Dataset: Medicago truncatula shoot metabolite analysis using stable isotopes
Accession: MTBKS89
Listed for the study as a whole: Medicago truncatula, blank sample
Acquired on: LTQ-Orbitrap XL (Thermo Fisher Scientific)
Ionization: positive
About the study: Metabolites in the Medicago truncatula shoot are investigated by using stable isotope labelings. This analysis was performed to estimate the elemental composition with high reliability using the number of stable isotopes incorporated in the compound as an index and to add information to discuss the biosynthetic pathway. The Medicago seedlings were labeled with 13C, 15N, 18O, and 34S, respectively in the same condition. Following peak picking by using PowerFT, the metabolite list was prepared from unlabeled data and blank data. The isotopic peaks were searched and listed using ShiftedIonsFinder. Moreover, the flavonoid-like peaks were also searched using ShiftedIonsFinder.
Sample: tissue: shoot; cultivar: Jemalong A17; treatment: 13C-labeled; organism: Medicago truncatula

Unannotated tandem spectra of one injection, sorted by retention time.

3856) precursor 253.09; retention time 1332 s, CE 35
mz: 90.05 119.12 136.06 137.04 208.07 237.09
Intensity: 3 3 7 86 2 100

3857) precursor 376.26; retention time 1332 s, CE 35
mz: 138.09 163.07 164.25 192.00 192.90 221.30 271.01 313.05 331.14 340.40 341.20 357.41 358.42 359.52 366.73
Intensity: 6 100 6 2 2 6 8 4 4 3 4 3 12 19 2

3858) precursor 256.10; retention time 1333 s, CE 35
mz: 91.02 120.00 137.11 138.06 209.12 238.09 241.22
Intensity: 4 4 10 83 3 100 3

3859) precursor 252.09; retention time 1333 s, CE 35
mz: 118.01 135.22 136.04 208.16 236.08 244.56 245.28
Intensity: 4 7 84 2 100 2 3

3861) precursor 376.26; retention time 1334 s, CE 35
mz: 128.11 129.18 163.09 164.16 173.11 174.10 175.07 176.09 190.00 191.02 192.04 192.89 193.92 221.20 271.14 308.10 312.31 313.17 329.22 330.05 331.07 339.70 340.45 341.16 357.12 358.33 359.37 360.23
Intensity: 4 3 100 6 4 7 5 3 3 13 17 17 7 9 16 3 3 4 3 8 11 12 10 13 17 28 19 6

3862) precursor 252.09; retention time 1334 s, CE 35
mz: 88.04 104.08 116.03 134.05 206.16 210.20 223.25 224.19 234.04
Intensity: 4 7 3 84 2 5 3 5 100

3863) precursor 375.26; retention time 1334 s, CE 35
mz: 163.12 164.18 173.12 174.10 190.97 192.07 193.06 236.03 312.23 313.23 328.31 329.43 330.21 331.16 339.19 340.06 357.10 358.05 358.92 365.78 366.61
Intensity: 100 5 3 3 6 9 5 3 4 4 4 7 12 5 5 10 29 18 25 6 3

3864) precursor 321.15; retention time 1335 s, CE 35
mz: 182.05 301.91 302.86 304.19
Intensity: 100 4 46 3

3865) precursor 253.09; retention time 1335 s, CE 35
mz: 89.94 119.13 130.19 136.01 137.00 208.23 227.25 237.11 241.20
Intensity: 3 4 5 7 78 2 2 100 3

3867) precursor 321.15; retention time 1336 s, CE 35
mz: 182.11 301.80 302.88 304.23
Intensity: 100 3 38 2

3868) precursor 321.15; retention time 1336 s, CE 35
mz: 164.14 165.13 182.10 183.03 259.04 276.17 277.20 279.33 280.42 292.38 302.62 303.84 305.27 312.88
Intensity: 3 3 94 100 2 2 3 3 2 2 4 96 11 2

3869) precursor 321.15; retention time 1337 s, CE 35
mz: 164.14 165.20 173.23 182.07 183.10 184.08 277.19 278.32 287.17 295.43 303.38 304.84 306.15 307.39 313.97
Intensity: 2 2 2 66 88 87 3 3 2 2 3 100 11 2 3

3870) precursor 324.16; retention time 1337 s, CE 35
mz: 166.23 175.14 182.08 183.16 184.09 185.08 273.29 277.18 279.10 280.18 288.12 295.33 305.88 307.15 308.60 309.54 315.07 324.37
Intensity: 2 3 36 66 64 54 2 3 6 3 2 2 100 11 2 3 3 3

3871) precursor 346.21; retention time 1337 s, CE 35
mz: 163.17 206.19 207.11 208.15 209.21 210.12 270.20 283.11 284.29 295.24 296.22 297.21 302.24 303.26 304.26 312.43 313.20 314.14 315.23 328.13 329.23 336.71
Intensity: 2 3 5 4 4 3 5 3 3 17 48 10 31 100 17 3 12 17 3 15 17 3

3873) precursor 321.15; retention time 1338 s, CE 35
mz: 182.04 183.12 301.63 302.62 303.25 304.09
Intensity: 100 2 3 25 14 4

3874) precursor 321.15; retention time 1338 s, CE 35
mz: 164.25 182.00 183.11 259.18 277.20 278.22 302.71 303.59 304.24 305.24 312.86
Intensity: 2 81 100 2 2 2 6 49 41 7 3

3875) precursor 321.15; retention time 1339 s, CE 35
mz: 165.11 182.08 183.16 184.08 265.05 276.63 277.97 279.34 287.30 295.12 302.21 304.06 304.91 306.24 314.16
Intensity: 2 65 90 88 2 2 4 2 4 2 3 12 100 11 5

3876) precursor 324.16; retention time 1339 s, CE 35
mz: 166.12 175.10 176.16 182.06 183.11 184.12 185.18 211.93 223.98 225.01 266.07 267.22 278.36 279.19 280.18 281.12 282.32 283.15 288.29 292.90 293.81 294.52 303.92 305.38 306.13 307.05 315.03 324.40
Intensity: 3 3 3 55 93 100 75 4 5 3 3 3 8 9 3 3 5 3 4 3 4 3 3 76 96 10 10 3

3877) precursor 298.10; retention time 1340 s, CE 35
mz: 94.11 107.07 146.07 174.04 175.05 192.18 205.08 235.16 253.20 280.10 288.58 289.30
Intensity: 4 3 5 24 2 3 13 11 2 100 2 3

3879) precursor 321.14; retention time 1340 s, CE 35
mz: 182.07 275.14 302.49 303.23 304.24
Intensity: 100 5 25 18 3

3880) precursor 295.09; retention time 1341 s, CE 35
mz: 94.01 104.09 146.04 158.06 174.04 192.16 202.08 233.22 277.05 286.46
Intensity: 5 3 4 2 26 3 13 12 100 3

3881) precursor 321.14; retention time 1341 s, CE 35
mz: 171.20 174.16 175.16 182.11 183.08 245.57 249.34 253.86 259.31 264.49 265.58 271.28 276.33 277.12 278.22 279.18 280.24 286.28 292.30 293.41 300.48 301.56 303.19 304.01 305.09 306.32 307.51 312.94
Intensity: 5 3 4 100 98 3 2 4 4 2 3 3 5 7 2 2 3 4 2 4 4 6 27 94 10 5 3 12

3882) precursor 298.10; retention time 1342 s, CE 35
mz: 94.01 107.11 146.03 174.09 175.19 177.13 192.12 205.08 235.07 253.18 254.29 280.09 289.36
Intensity: 5 4 5 25 3 2 2 13 13 4 2 100 3

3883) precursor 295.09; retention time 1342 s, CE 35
mz: 94.10 106.10 146.15 174.07 175.17 176.08 192.15 204.17 234.18 235.17 251.18 261.22 279.07 281.09 287.67 288.32
Intensity: 5 3 4 25 3 2 2 13 9 4 2 3 100 2 4 3

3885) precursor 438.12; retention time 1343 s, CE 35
mz: 245.22 246.30 256.42 257.19 258.16 259.11 260.15 261.18 262.29 264.26 265.26 361.28 362.29 363.25 384.24 385.25 394.26 395.17 404.29 420.52 421.37 422.23
Intensity: 3 2 6 42 81 100 49 14 3 3 3 3 3 2 4 5 4 3 3 2 4 3

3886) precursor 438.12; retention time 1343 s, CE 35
mz: 255.38 256.15 257.14 258.15 259.15 260.19 347.23 360.20 361.21 364.19 382.29 392.03 393.16 402.39 403.31 419.17 420.16
Intensity: 5 50 100 61 21 3 3 8 10 3 3 9 7 6 5 3 6

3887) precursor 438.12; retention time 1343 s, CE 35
mz: 243.17 256.14 257.18 258.11 259.19 260.19 261.22 263.22 361.17 362.33 383.26 393.28 394.23 403.29 420.13 421.11
Intensity: 2 16 96 100 47 12 3 3 9 6 5 3 3 6 3 7

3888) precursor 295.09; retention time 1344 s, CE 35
mz: 94.05 104.09 146.01 158.12 174.07 191.91 202.00 207.17 229.90 233.05 249.07 254.11 277.11 278.19 285.95
Intensity: 5 3 4 2 25 4 13 3 3 8 6 2 100 3 5

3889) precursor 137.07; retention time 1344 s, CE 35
mz: 81.02 89.97 91.06 95.06 109.11 118.97 119.96 127.53
Intensity: 4 100 3 6 3 5 7 2

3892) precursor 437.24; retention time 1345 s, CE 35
mz: 246.32 255.14 256.18 257.16 258.19 259.21 261.25 269.24 344.99 346.17 348.00 359.15 360.23 363.26 363.91 374.12 381.18 391.04 392.17 393.20 401.50 402.21 404.20 408.38 418.55 419.31 420.20 428.17
Intensity: 6 51 100 97 40 9 9 4 5 26 4 4 25 6 21 4 15 36 49 6 12 67 5 4 12 25 6 6

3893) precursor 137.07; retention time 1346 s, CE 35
mz: 81.08 89.97 91.10 95.05 109.06 119.12 119.94 127.51
Intensity: 3 100 4 7 3 4 8 3

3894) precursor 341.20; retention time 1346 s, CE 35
mz: 127.13 128.18 129.09 130.06 131.17 146.25 157.25 158.27 173.33 174.26 175.15 176.18 177.15 279.43 292.39 296.46 297.24 298.20 301.03 306.38 314.35 320.36 323.39 324.25 325.24 327.22 333.07 333.87
Intensity: 13 33 24 22 12 6 13 8 6 25 35 14 6 9 6 7 26 6 5 11 9 5 13 100 9 7 14 6

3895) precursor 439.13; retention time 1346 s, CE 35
mz: 243.18 244.23 245.23 256.22 257.16 258.15 259.14 260.21 261.24 263.31 291.11 319.26 361.24 362.23 364.13 365.15 381.30 382.46 383.29 393.17 394.16 395.33 402.66 403.42 404.44 420.41 421.31 429.67
Intensity: 3 6 6 6 89 100 53 7 3 3 9 6 13 14 4 6 3 9 11 13 24 7 4 14 4 12 16 4

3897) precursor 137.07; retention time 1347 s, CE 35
mz: 81.10 89.02 90.02 91.00 95.10 109.06 110.07 115.21 116.11 117.27 118.05 119.06 120.09 124.20 126.35 127.23 136.74
Intensity: 7 27 100 9 7 5 2 2 2 2 3 11 11 2 7 6 2

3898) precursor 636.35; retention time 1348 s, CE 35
mz: 283.21 287.19 303.89 305.05 306.09 318.03 318.97 330.04 331.04 331.96 333.11 348.11 349.01 349.90 350.97 456.54 457.44 458.43 459.46 467.11 467.93 471.16 484.35 484.97 485.85 486.89 593.35 620.26
Intensity: 14 12 18 23 12 16 15 28 59 69 23 45 62 100 40 13 31 21 15 20 15 15 26 23 59 22 15 46

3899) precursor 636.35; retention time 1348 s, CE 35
mz: 304.05 305.12 311.97 317.71 330.08 331.08 332.06 333.18 347.31 347.93 348.92 349.97 350.98 448.86 457.40 461.26 467.18 468.09 470.29 471.34 484.03 484.86 485.96 486.96 591.20 592.29 605.27 619.35
Intensity: 14 14 12 10 31 56 26 11 17 38 100 63 19 10 13 18 15 10 14 13 21 30 33 14 26 17 12 60

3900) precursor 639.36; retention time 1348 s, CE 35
mz: 269.17 286.96 301.04 305.08 306.06 319.11 320.11 330.92 331.98 332.93 348.39 349.02 349.96 350.97 457.45 458.33 459.39 460.38 467.97 469.07 471.42 485.78 486.87 487.81 594.32 607.25 620.85 621.46
Intensity: 13 9 14 25 16 26 9 40 56 35 8 39 100 59 23 41 40 23 11 22 9 52 39 15 8 11 12 26

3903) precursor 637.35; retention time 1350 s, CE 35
mz: 304.14 305.09 306.07 318.04 319.12 320.13 329.58 330.41 331.11 332.00 332.97 348.12 349.03 350.03 351.08 458.34 459.39 460.42 466.87 467.98 469.02 483.68 484.88 485.93 486.85 487.79 620.30 621.27
Intensity: 14 24 14 11 19 10 9 10 40 46 26 33 64 100 40 20 23 19 15 15 11 13 47 57 36 11 13 17

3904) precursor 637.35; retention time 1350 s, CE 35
mz: 268.09 304.17 305.14 306.07 317.76 318.88 330.03 331.03 331.94 332.85 348.09 348.95 349.98 350.99 448.97 449.92 456.33 457.42 458.39 459.38 466.96 467.90 484.84 485.77 486.97 592.17 605.19 620.32
Intensity: 15 18 19 20 17 21 24 63 69 18 29 95 100 37 14 14 14 26 19 12 16 13 59 69 26 13 14 32

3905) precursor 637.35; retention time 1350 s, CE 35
mz: 282.05 304.06 305.07 318.16 329.29 330.23 330.98 331.99 333.12 347.21 348.06 348.97 349.97 350.96 448.75 456.45 457.48 461.34 467.99 483.91 484.90 485.84 591.39 592.49 601.65 604.46 605.31 619.18
Intensity: 15 26 26 28 20 51 66 57 19 34 69 93 100 30 21 16 19 19 21 37 57 36 29 14 23 15 15 72

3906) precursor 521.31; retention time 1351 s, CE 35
mz: 184.17 200.17 201.32 202.19 203.28 218.06 219.06 220.07 221.23 338.29 355.08 356.07 384.95 386.06 387.12 388.11 460.24 477.28 478.38 479.35 486.53 490.32 491.22 504.36 505.31 506.21 507.01 513.83
Intensity: 7 12 34 17 13 38 66 75 40 8 11 9 20 100 71 20 9 14 27 11 10 28 25 32 64 17 9 8

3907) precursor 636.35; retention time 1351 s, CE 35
mz: 268.02 303.16 304.12 305.14 316.41 329.91 330.89 331.80 346.76 348.01 348.96 349.98 351.23 454.32 465.23 467.18 482.93 483.74 484.40 485.04 486.03 574.31 591.37 600.06 603.26 618.32 619.46 627.25
Intensity: 12 18 26 16 15 64 56 18 44 74 99 44 23 12 15 22 19 36 14 47 19 23 41 15 25 100 14 14

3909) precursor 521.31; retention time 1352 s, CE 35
mz: 199.15 200.24 201.19 202.20 203.29 217.28 218.18 219.26 220.16 221.12 222.21 337.59 338.30 355.02 356.15 368.10 384.45 385.27 386.13 387.05 388.11 477.37 478.38 490.32 491.24 503.67 504.34 505.18
Intensity: 4 14 26 28 9 14 47 86 71 28 6 6 5 11 10 4 15 67 100 71 23 4 9 5 4 9 11 11

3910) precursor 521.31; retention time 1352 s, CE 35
mz: 200.06 201.19 202.28 217.09 218.16 219.13 220.09 221.23 336.97 354.20 384.49 385.15 386.11 387.03 387.98 433.54 459.37 475.73 476.78 477.44 478.36 487.82 488.50 489.29 490.23 503.31 504.38 505.50
Intensity: 27 28 29 23 96 100 68 19 16 22 23 64 93 42 24 16 19 17 32 30 15 14 15 39 36 45 85 17

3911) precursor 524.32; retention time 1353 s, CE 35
mz: 201.21 202.16 203.24 218.61 219.30 220.21 221.21 326.42 333.23 334.98 339.29 340.25 355.83 386.39 387.17 388.08 389.00 393.42 461.05 464.24 478.22 479.20 480.30 491.33 492.24 505.34 506.31 507.55
Intensity: 26 45 30 19 52 94 57 20 11 13 25 12 21 59 100 79 33 25 11 19 22 49 19 38 54 48 71 15

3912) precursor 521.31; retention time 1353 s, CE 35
mz: 199.19 200.02 201.13 202.28 216.91 218.07 219.09 220.15 221.22 335.49 352.38 353.21 354.17 373.58 374.44 384.08 385.00 385.95 458.20 475.28 476.32 477.18 485.32 488.39 489.36 502.44 503.34 505.21
Intensity: 9 23 23 12 43 70 60 32 13 10 9 29 14 17 10 43 59 34 19 11 61 11 11 44 53 29 100 16

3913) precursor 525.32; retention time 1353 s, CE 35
mz: 202.20 203.23 219.38 220.15 221.13 222.23 327.24 333.21 335.28 339.19 340.34 341.24 357.32 358.25 387.21 388.06 389.03 393.35 479.12 480.15 481.27 484.57 491.67 492.41 493.27 506.42 507.26 515.86
Intensity: 27 34 11 75 100 37 11 15 25 34 27 17 19 10 57 97 50 18 12 49 14 10 12 25 26 23 57 16

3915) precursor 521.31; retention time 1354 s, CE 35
mz: 199.31 200.24 201.20 202.21 203.20 217.30 218.25 219.12 220.08 221.13 222.14 337.20 338.27 339.30 354.04 355.16 355.97 357.06 384.99 386.01 387.05 387.93 389.15 490.22 491.44 503.99 505.04 506.36
Intensity: 4 9 26 22 11 15 45 75 63 32 4 4 5 4 5 7 8 4 43 100 69 17 5 6 4 11 15 4

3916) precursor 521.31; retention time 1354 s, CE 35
mz: 200.16 201.23 202.18 217.27 218.18 219.15 220.11 221.03 269.30 353.32 354.33 384.90 385.97 387.04 388.22 431.83 433.67 459.34 460.63 477.25 478.26 485.34 488.16 489.32 490.26 503.27 504.35 513.24
Intensity: 19 29 24 32 59 75 57 20 9 19 24 80 100 44 12 9 9 13 11 73 11 10 9 37 59 46 92 12

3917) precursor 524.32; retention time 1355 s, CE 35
mz: 201.28 202.15 203.14 219.26 220.19 221.15 325.65 335.22 338.32 339.35 356.03 357.12 386.33 387.15 388.07 388.85 393.40 478.38 479.34 480.28 490.45 491.24 492.24 492.85 505.21 506.24 507.44 515.44
Intensity: 15 30 26 61 100 57 11 11 16 23 17 15 68 96 64 16 24 25 44 13 12 43 22 12 22 63 14 19

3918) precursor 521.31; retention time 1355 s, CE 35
mz: 199.14 200.23 201.21 217.13 218.16 219.18 220.24 352.25 353.25 354.26 383.13 384.08 385.08 386.04 457.14 458.37 459.29 475.49 476.33 477.31 485.42 487.24 488.23 489.22 498.08 502.37 503.33 511.48
Intensity: 10 16 15 27 53 49 36 42 79 25 16 37 51 30 11 18 10 9 26 16 8 9 45 47 10 33 100 9
